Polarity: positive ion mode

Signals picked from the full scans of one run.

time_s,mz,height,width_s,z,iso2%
1133,142.971,2.3e1,4,-,-
1134,481.735,3.0e0,6,-,-
1134,301.853,2.0e0,3,-,-
1135,143.964,3.5e1,14,-,-
1135,408.795,1.5e1,3,-,-
1135,100.931,1.2e1,7,-,-
1135,111.970,6.1e0,3,-,-
1135,115.941,3.0e0,4,-,-
1136,102.013,3.0e0,7,-,-
1136,157.043,2.0e0,4,-,-
1137,276.907,5.1e0,2,-,-
1137,195.918,9.1e0,8,-,-
1137,130.008,2.0e0,5,-,-
1138,140.996,6.1e0,3,-,-
1138,128.957,3.6e1,5,-,-
1139,107.954,1.4e1,7,-,-
1139,101.964,4.2e0,4,-,-
1139,126.946,3.0e0,4,-,-
1139,451.782,3.0e0,5,-,-
1139,263.874,2.2e1,3,-,-
1139,131.976,4.1e0,4,-,-
1140,193.933,6.1e0,5,-,-
1140,111.974,7.1e0,3,-,-
1141,114.969,1.7e1,3,-,-
1141,159.972,1.2e1,6,-,-
1141,142.963,2.1e1,5,-,-
1141,129.042,3.0e0,4,-,-
1141,185.986,3.0e0,4,-,-
1142,453.800,7.2e0,5,-,-
1142,203.035,2.0e0,6,-,-
1142,135.954,2.2e1,4,-,-
1142,163.941,1.7e1,10,-,-
1142,171.156,2.9e0,4,-,-
1142,265.905,2.6e0,5,-,-
1143,117.939,2.6e1,7,-,-
1143,105.943,6.1e0,4,-,-
1144,130.969,3.1e1,5,-,-
1145,139.970,2.5e1,10,-,-
1147,117.937,3.2e1,9,-,-
1147,236.944,4.1e0,5,-,-
1147,126.958,6.1e0,3,-,-
1148,297.084,3.0e0,7,-,-
1148,101.052,2.0e0,6,-,-
1148,313.904,2.0e0,5,-,-
1149,114.970,1.3e1,7,-,-
1149,157.043,3.0e0,6,-,-
1150,195.919,7.1e0,5,-,-
1150,453.808,7.1e0,6,-,-
1150,258.893,1.9e1,3,-,-
1150,136.944,3.0e0,5,-,-
1150,138.979,3.0e0,5,-,-
1150,187.964,3.0e0,4,-,-
1151,163.952,1.4e1,3,-,-
1151,159.969,1.0e1,4,-,-
1151,101.043,2.0e0,5,-,-
1152,161.973,3.0e0,4,-,-
1152,135.949,2.8e1,14,-,-
1153,126.968,4.1e0,5,-,-
1153,310.856,2.0e0,4,-,-
1153,102.958,2.0e0,3,-,-
1153,263.870,9.1e0,6,-,-
1153,112.960,5.4e0,4,-,-
1154,145.936,3.8e1,5,-,-
1154,246.869,8.1e0,2,-,-
1154,116.950,6.1e0,4,-,-
1154,114.976,5.1e0,6,-,-
1154,165.980,2.0e0,5,-,-
1154,146.941,1.3e1,3,-,-
1155,156.966,4.1e0,4,-,-
1158,159.973,8.6e0,5,-,-
1159,131.930,3.0e0,5,-,-
1160,453.798,7.1e0,5,-,-
1161,158.007,5.1e0,4,-,-
1161,182.969,9.7e0,7,-,-
1161,100.934,9.1e0,3,-,-
1162,142.965,1.8e1,7,-,-
1162,114.970,9.0e0,4,-,-
1163,107.955,1.3e1,12,-,-
1163,102.093,7.1e0,5,-,-
1164,102.097,7.1e0,3,-,-
1165,156.975,9.1e0,3,-,-
1167,114.973,1.4e1,5,-,-
1167,182.978,1.1e1,4,-,-
